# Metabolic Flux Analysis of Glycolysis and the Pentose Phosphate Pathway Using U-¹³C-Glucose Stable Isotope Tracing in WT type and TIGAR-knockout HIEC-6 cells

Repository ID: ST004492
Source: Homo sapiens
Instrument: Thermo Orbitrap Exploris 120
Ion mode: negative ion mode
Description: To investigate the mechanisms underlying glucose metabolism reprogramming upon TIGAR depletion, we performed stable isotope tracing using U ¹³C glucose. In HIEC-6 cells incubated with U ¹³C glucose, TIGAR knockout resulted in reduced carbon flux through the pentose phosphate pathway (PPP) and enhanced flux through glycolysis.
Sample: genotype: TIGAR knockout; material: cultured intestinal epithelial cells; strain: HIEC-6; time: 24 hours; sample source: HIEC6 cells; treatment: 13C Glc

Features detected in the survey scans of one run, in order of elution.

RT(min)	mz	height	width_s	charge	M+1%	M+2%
6.11	200.8511	2.8e5	4	-	-	-
6.11	219.8523	2.3e5	5	-	-	-
6.12	277.8206	3.9e5	4	-	-	-
6.12	197.8949	3.4e5	4	1	13	-
6.12	336.8781	2.5e5	4	1	31	-
6.13	135.8948	9.2e5	4	-	-	-
6.13	178.8441	4.6e5	5	-	-	-
6.13	180.8421	4.0e5	4	-	-	-
6.13	174.9374	5.6e5	2	-	-	-
6.13	349.8123	4.5e5	2	-	-	-
6.13	516.1067	4.1e5	3	1	23	-
6.13	377.9935	3.2e5	2	-	-	-
6.13	251.8450	2.3e5	2	-	-	-
6.13	212.9009	2.1e5	3	-	-	-
6.13	518.1133	2.1e5	3	1	44	27
6.14	257.8450	1.7e6	2	-	-	-
6.14	180.8827	1.5e6	2	1	10	-
6.14	78.9591	9.3e5	2	-	-	-
6.14	276.8422	9.2e5	2	1	17	-
6.14	177.8881	7.1e5	2	-	-	-
6.14	99.9257	6.2e5	10	-	-	-
6.14	181.8784	6.0e5	2	-	-	-
6.14	181.8810	3.7e5	2	-	-	-
6.14	336.8588	2.2e5	2	-	-	-
6.14	168.9893	5.3e5	7	-	-	-
6.14	201.0709	4.4e5	4	1	22	-
6.14	133.0143	4.4e5	6	-	-	-
6.14	213.8988	4.2e5	2	-	-	-
6.14	234.8199	3.4e5	3	-	-	-
6.14	97.9595	3.3e5	2	-	-	-
6.14	137.8919	3.2e5	11	-	-	-
6.14	348.8145	2.5e5	2	1	32	70
6.14	356.7869	2.5e5	2	1	32	-
6.15	117.9287	1.8e6	3	-	-	-
6.15	274.8722	5.2e5	4	-	-	-
6.15	132.9002	4.4e5	14	-	-	-
6.15	318.8675	3.8e5	3	1	32	-
6.15	404.9042	3.5e5	3	1	30	-
6.15	178.8843	3.5e5	4	-	-	-
6.15	168.9111	2.2e5	3	-	-	-
